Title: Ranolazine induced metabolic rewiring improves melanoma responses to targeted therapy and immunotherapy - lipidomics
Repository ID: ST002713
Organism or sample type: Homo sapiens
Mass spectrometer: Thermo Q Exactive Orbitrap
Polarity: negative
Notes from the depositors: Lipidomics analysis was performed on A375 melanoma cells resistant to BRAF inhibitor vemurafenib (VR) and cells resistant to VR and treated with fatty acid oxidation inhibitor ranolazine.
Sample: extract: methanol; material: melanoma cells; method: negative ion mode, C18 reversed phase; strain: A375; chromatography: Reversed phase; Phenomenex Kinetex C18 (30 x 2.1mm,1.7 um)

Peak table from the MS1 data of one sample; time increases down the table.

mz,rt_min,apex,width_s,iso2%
206.850,1.23,6.6e3,2,-
345.192,1.23,6.6e3,3,-
191.983,1.24,3.8e4,91,-
459.224,1.24,7.0e3,10,-
283.248,1.24,5.5e3,3,-
368.977,1.24,1.1e5,4,-
412.967,1.24,4.1e4,4,-
497.168,1.24,1.7e4,11,-
405.213,1.24,7.0e3,2,-
325.166,1.24,6.6e3,8,-
593.123,1.25,8.1e3,20,-
199.061,1.25,5.6e3,3,-
248.080,1.26,2.3e4,11,-
369.192,1.26,7.6e3,6,-
166.098,1.26,6.5e3,2,-
136.039,1.26,8.0e3,30,-
251.165,1.26,7.1e3,8,-
224.027,1.27,7.0e4,8,-
241.056,1.27,2.3e4,6,-
212.129,1.27,8.4e3,24,-
477.270,1.27,7.9e3,5,-
240.058,1.28,3.2e4,6,-
175.962,1.28,5.3e3,6,-
215.051,1.28,9.2e3,32,-
198.113,1.28,7.9e3,6,-
299.027,1.29,6.5e3,4,-
137.035,1.29,5.8e3,2,-
204.904,1.29,5.2e3,3,-
165.091,1.29,5.1e3,6,-
248.973,1.30,6.8e3,2,-
192.981,1.30,6.5e3,6,-
281.176,1.30,7.2e3,25,-
216.992,1.30,6.3e3,24,-
251.129,1.31,9.1e3,37,-
297.171,1.31,7.2e3,11,-
447.135,1.32,3.5e4,14,-
255.247,1.32,1.4e4,9,-
200.137,1.32,1.1e4,41,-
267.160,1.32,8.3e3,8,-
385.223,1.32,7.1e3,12,-
162.939,1.32,6.6e3,8,-
323.186,1.32,6.0e3,4,-
176.960,1.32,5.1e3,4,-
314.198,1.32,9.0e3,50,-
265.181,1.32,7.0e3,8,-
457.281,1.32,5.7e3,2,-
143.020,1.32,5.5e3,4,-
427.234,1.33,6.7e3,9,-
207.102,1.33,5.0e3,3,-
411.239,1.34,1.5e4,6,-
277.145,1.34,1.2e4,16,-
255.088,1.34,1.1e4,28,-
431.192,1.34,8.2e3,9,-
435.260,1.34,7.3e3,3,-
399.202,1.34,7.3e3,20,-
189.030,1.34,6.9e3,6,-
221.958,1.34,6.9e3,4,-
626.348,1.35,1.3e4,3,-
337.237,1.35,6.4e3,6,-
327.254,1.35,5.4e3,3,-
519.282,1.35,5.3e3,3,-
237.974,1.35,8.4e3,11,-
329.125,1.35,6.1e3,4,-
232.061,1.36,8.7e3,23,-
417.250,1.36,6.5e3,10,-
517.265,1.36,7.6e3,4,-
289.166,1.36,7.1e3,5,-
501.271,1.36,6.8e3,4,-
162.913,1.36,5.5e3,15,-
313.130,1.37,8.2e3,27,-
445.208,1.38,8.6e3,12,-
309.171,1.38,8.1e3,18,-
355.213,1.38,6.5e3,6,-
477.234,1.38,6.0e3,4,-
417.192,1.38,9.3e3,18,-
299.114,1.39,7.4e3,4,-
593.123,1.39,7.2e3,6,-
228.160,1.39,7.2e3,15,-
401.255,1.39,6.6e3,6,-
435.122,1.40,1.8e4,4,-
315.218,1.40,9.1e3,16,-
529.302,1.40,7.5e3,4,-
345.192,1.40,7.1e3,7,-
265.148,1.40,6.6e3,3,-
255.222,1.40,1.7e4,6,-
375.239,1.40,1.7e4,16,-
325.202,1.40,9.0e3,17,-
503.250,1.40,7.5e3,5,-
323.186,1.40,7.4e3,4,-
198.113,1.40,6.5e3,5,-
216.998,1.41,1.2e4,4,-
251.060,1.41,1.0e4,14,-
147.019,1.41,8.1e3,39,-
174.933,1.41,6.4e3,4,-
251.202,1.41,5.3e3,2,-
220.996,1.42,2.4e4,100,-
445.187,1.42,1.2e4,14,-
471.260,1.42,1.2e4,35,-
259.082,1.42,7.8e3,23,-
517.266,1.42,7.0e3,5,-
327.254,1.42,5.9e3,3,-
166.050,1.42,8.3e3,8,-
207.102,1.42,5.9e3,3,-
311.187,1.43,8.2e3,37,-
195.066,1.43,7.0e3,27,-
161.035,1.43,6.7e3,8,-
251.165,1.44,9.4e3,7,-
515.286,1.44,8.6e3,12,-
413.255,1.44,7.4e3,4,-
478.253,1.44,1.2e4,23,-
313.130,1.44,1.0e4,2,-
130.058,1.44,8.2e3,20,-
359.244,1.44,7.9e3,4,-
231.978,1.44,7.9e3,28,-
271.941,1.44,7.2e3,12,-
283.029,1.44,6.5e3,10,-
355.249,1.45,7.3e3,5,-
248.973,1.45,5.9e3,3,-
311.150,1.46,7.9e3,9,-
295.155,1.46,6.0e3,3,-
418.973,1.47,1.4e4,3,-
369.192,1.47,8.7e3,20,-
255.246,1.48,1.4e4,11,-
519.281,1.48,9.4e3,11,-
303.182,1.48,7.6e3,19,-
397.223,1.48,7.4e3,3,-
533.297,1.48,1.1e4,14,-
297.171,1.48,1.0e4,12,-
399.203,1.48,8.6e3,12,-
357.265,1.48,7.8e3,6,-
477.234,1.48,6.2e3,4,-
176.960,1.48,5.3e3,4,-
447.224,1.49,1.0e4,29,-
179.860,1.49,7.8e3,6,-
157.035,1.49,7.5e3,6,-
487.650,1.50,7.7e4,3,-
287.223,1.50,2.0e4,40,-
535.276,1.50,6.3e3,6,-
788.546,1.51,1.8e4,34,-
371.244,1.52,1.5e4,24,-
1408.020,1.52,1.5e4,3,-
212.137,1.52,7.6e3,22,-
221.958,1.52,7.1e3,7,-
195.066,1.52,6.8e3,3,-
283.248,1.52,6.2e3,17,-
615.375,1.52,5.8e3,3,-
191.107,1.52,2.3e4,78,-
433.245,1.52,8.3e3,26,-
355.213,1.52,7.2e3,7,-
501.271,1.53,8.8e3,12,-
433.208,1.53,8.3e3,14,-
283.138,1.53,7.7e3,3,-
531.281,1.54,9.3e3,22,-
163.087,1.54,8.1e3,7,-
297.207,1.54,1.2e4,46,-
249.150,1.54,7.6e3,5,-
493.265,1.54,6.9e3,4,-
139.087,1.55,8.1e3,3,-
189.030,1.55,7.9e3,4,-
223.020,1.55,7.4e3,4,-
186.113,1.55,7.1e3,12,-
529.265,1.56,8.2e3,3,-
299.027,1.56,8.2e3,12,-
427.234,1.56,7.5e3,2,-
218.999,1.56,7.3e3,15,-
500.658,1.57,5.1e4,3,-
339.120,1.57,1.6e4,13,-
403.270,1.57,1.1e4,34,-
473.219,1.57,9.7e3,7,-
148.969,1.57,9.5e3,67,-
282.958,1.57,7.5e3,4,-
241.181,1.57,1.2e5,43,-
395.244,1.57,1.2e4,5,-
389.219,1.57,9.6e3,22,-
237.150,1.57,9.5e3,51,-
499.292,1.57,8.3e3,3,-
141.066,1.57,8.2e3,9,-
167.143,1.57,7.1e3,26,-
445.281,1.57,7.0e3,7,-
389.255,1.58,1.4e4,3,-
417.250,1.58,9.6e3,17,-
397.260,1.58,9.2e3,8,-
316.979,1.58,9.1e3,5,-
228.160,1.58,7.4e3,3,-
455.265,1.58,7.3e3,2,-
435.224,1.58,6.8e3,3,-
351.120,1.59,1.8e4,10,-
127.014,1.59,8.1e3,14,-
361.224,1.59,7.9e3,7,-
441.322,1.59,7.8e3,3,-
203.029,1.59,7.5e3,5,-
413.255,1.59,7.1e3,8,-
161.045,1.59,6.5e3,2,-
534.985,1.60,1.9e4,2,-
506.990,1.60,1.8e4,3,-
327.266,1.60,1.8e4,3,-
537.666,1.60,1.2e4,3,-
789.549,1.60,9.4e3,25,-
391.198,1.60,8.6e3,30,-
339.182,1.60,8.1e3,4,-
526.253,1.61,2.3e4,12,-
442.994,1.61,1.6e4,3,-
392.977,1.61,1.3e4,3,-
503.286,1.61,9.1e3,6,-
130.040,1.61,8.3e3,10,-
517.302,1.61,1.0e4,31,-
136.039,1.61,7.0e3,6,-
346.297,1.62,4.4e4,4,-
525.666,1.62,4.3e4,3,-
343.176,1.62,1.5e4,39,-
299.114,1.62,1.0e4,7,-
401.255,1.62,9.9e3,4,-
503.250,1.62,7.1e3,2,-
228.979,1.63,2.7e4,103,-
289.087,1.63,1.1e4,11,-
182.921,1.63,9.3e3,59,-
212.849,1.63,7.7e3,2,-
441.286,1.63,7.1e3,6,-
161.035,1.63,6.7e3,4,-
401.302,1.63,6.0e4,15,-
309.154,1.63,1.2e4,10,-
251.129,1.63,8.4e3,3,-
148.076,1.63,8.1e3,6,-
397.223,1.63,6.7e3,2,-
317.124,1.63,6.5e3,2,-
251.060,1.64,8.8e3,4,-
593.123,1.64,8.7e3,18,-
475.291,1.64,6.9e3,2,-
404.151,1.65,2.0e4,11,-
253.108,1.65,8.2e3,44,-
521.182,1.66,3.0e4,3,-
513.665,1.66,1.5e4,7,-
719.345,1.66,1.5e4,6,-
307.078,1.66,1.2e4,17,-
427.234,1.66,7.1e3,2,-
228.160,1.66,6.8e3,3,-
232.061,1.66,9.9e3,26,-
163.087,1.66,6.9e3,4,-
385.260,1.67,1.5e4,53,-
312.227,1.67,1.1e4,30,-
243.087,1.67,1.1e4,20,-
431.192,1.67,9.9e3,28,-
455.265,1.67,7.9e3,3,-
471.296,1.67,7.2e3,3,-
194.082,1.67,5.2e4,18,-
429.249,1.67,8.6e3,23,-
350.126,1.68,1.6e4,9,-
538.674,1.68,1.4e4,3,-
144.074,1.68,1.2e4,91,-
383.244,1.68,9.2e3,18,-
425.291,1.68,8.4e3,3,-
316.979,1.68,8.3e3,4,-
127.075,1.68,7.8e3,25,-
132.922,1.68,7.1e3,3,-
212.910,1.68,6.4e3,4,-
191.128,1.69,4.9e4,6,-
149.081,1.69,2.3e4,5,-
207.123,1.69,1.7e4,7,-
147.065,1.69,1.6e4,4,-
141.055,1.69,1.5e4,76,-
177.113,1.69,1.5e4,3,-
507.665,1.69,9.1e3,2,-
329.197,1.69,9.1e3,36,-
351.218,1.69,8.0e3,6,-
533.297,1.69,7.9e3,4,-
243.197,1.69,2.5e4,36,-
309.207,1.69,1.6e4,45,-
249.171,1.70,1.1e4,2,-
441.286,1.70,9.5e3,7,-
232.975,1.71,2.6e4,72,-
325.202,1.71,9.9e3,26,-
519.281,1.71,7.8e3,2,-
127.000,1.71,7.6e3,3,-
303.145,1.72,1.1e4,36,-
172.097,1.72,9.0e3,15,-
181.159,1.72,8.9e3,4,-
299.027,1.72,8.1e3,6,-
251.165,1.72,8.1e3,6,-
427.233,1.72,7.5e3,4,-
361.243,1.73,8.8e3,7,-
501.307,1.73,7.1e3,4,-
141.054,1.73,1.5e4,5,-
256.200,1.74,3.1e4,29,-
255.247,1.74,1.6e4,24,-
494.253,1.74,1.5e4,4,-
475.291,1.74,9.4e3,2,-
403.234,1.74,7.9e3,7,-
240.969,1.74,6.7e3,4,-
277.185,1.76,1.3e4,13,-
569.274,1.76,1.3e4,3,-
1004.339,1.76,1.1e4,2,-
399.312,1.76,9.6e3,9,-
249.171,1.76,9.3e3,4,-
297.280,1.76,6.9e3,5,-
216.013,1.77,2.2e4,123,-
307.192,1.77,1.2e4,5,-
355.213,1.77,7.1e3,5,-
459.224,1.78,1.0e4,30,-
387.239,1.78,9.1e3,5,-
348.276,1.78,8.8e3,8,-
314.198,1.78,7.5e3,5,-
405.286,1.78,5.2e4,14,-
315.254,1.78,4.9e4,17,-
229.025,1.78,2.6e4,49,-
1030.353,1.78,1.3e4,4,-
228.168,1.78,8.9e3,2,-
445.208,1.78,8.2e3,9,-
471.296,1.78,7.0e3,3,-
355.249,1.79,2.1e4,18,-
399.276,1.79,1.8e4,21,-
142.050,1.79,1.0e4,9,-
357.265,1.79,9.4e3,8,-
345.192,1.79,8.3e3,5,-
455.302,1.79,7.4e3,5,-
279.164,1.80,4.3e4,8,-
501.135,1.80,1.0e4,3,-
369.301,1.80,9.5e3,10,-
313.079,1.81,1.2e5,4,-
297.047,1.81,7.5e4,4,-
314.078,1.81,2.8e4,3,-
412.318,1.81,2.2e4,3,-
390.295,1.81,2.1e4,14,-
315.075,1.81,1.9e4,4,-
323.169,1.81,1.9e4,11,-
487.255,1.81,1.2e4,43,-
251.129,1.81,1.0e4,7,-
413.255,1.81,8.0e3,4,-
268.098,1.82,1.6e4,3,-
299.044,1.82,1.2e4,6,-
267.197,1.82,1.6e5,17,-
201.858,1.82,1.9e4,61,-
568.268,1.82,1.5e4,4,-
141.054,1.82,1.4e4,3,-
298.047,1.82,1.2e4,4,-
569.272,1.82,1.1e4,3,-
367.213,1.82,7.4e3,3,-
396.146,1.83,2.4e4,7,-
374.140,1.83,2.3e4,6,-
393.172,1.83,2.3e4,3,-
443.265,1.83,1.2e4,34,-
162.059,1.83,1.1e4,3,-
196.894,1.83,9.7e3,4,-
387.275,1.83,9.5e3,6,-
183.011,1.83,8.4e3,2,-
174.954,1.83,8.0e3,4,-
619.290,1.84,8.4e4,3,-
200.858,1.84,7.6e4,77,-
346.260,1.84,2.4e4,11,-
508.673,1.84,1.3e4,3,-
489.250,1.84,1.2e4,11,-
198.864,1.84,1.1e4,7,-
427.270,1.84,8.3e3,3,-
499.328,1.84,8.3e3,9,-
187.009,1.84,7.8e3,4,-
397.227,1.85,1.3e5,4,-
293.213,1.85,2.6e4,14,-
343.249,1.85,1.6e4,44,-
421.281,1.85,1.5e4,3,-
357.265,1.85,1.1e4,8,-
373.223,1.85,1.0e4,35,-
240.969,1.85,9.5e3,4,-
515.286,1.85,9.3e3,18,-
405.213,1.85,7.5e3,8,-
233.155,1.85,9.2e4,4,-
441.253,1.85,6.9e4,4,-
501.271,1.85,1.1e4,10,-
286.211,1.85,9.5e3,19,-
593.123,1.85,9.4e3,7,-
533.297,1.85,8.5e3,4,-
228.168,1.85,7.8e3,6,-
439.307,1.85,6.7e3,4,-
485.279,1.86,4.3e4,4,-
529.305,1.86,2.7e4,4,-
291.161,1.86,1.8e4,3,-
337.238,1.86,1.3e4,36,-
346.056,1.86,8.1e3,4,-
573.331,1.86,1.7e4,5,-
471.296,1.86,9.0e3,6,-
212.849,1.86,8.3e3,4,-
413.182,1.86,7.5e3,4,-
161.913,1.87,4.8e4,92,-
355.089,1.87,1.2e4,3,-
461.276,1.87,9.8e3,4,-
374.291,1.88,1.5e4,2,-
291.200,1.88,1.3e4,7,-
163.076,1.88,1.1e4,45,-
441.286,1.88,9.4e3,6,-
316.213,1.88,9.3e3,4,-
555.273,1.88,2.6e4,4,-
519.297,1.88,1.6e4,10,-
247.170,1.88,1.4e4,3,-
578.327,1.88,1.0e4,2,-
275.166,1.88,8.7e3,3,-
409.296,1.88,8.7e3,6,-
445.296,1.89,1.3e4,6,-
457.281,1.89,1.3e4,42,-
237.150,1.89,1.1e4,21,-
570.284,1.89,1.1e4,3,-
152.034,1.89,1.1e4,74,-
419.265,1.89,1.0e4,2,-
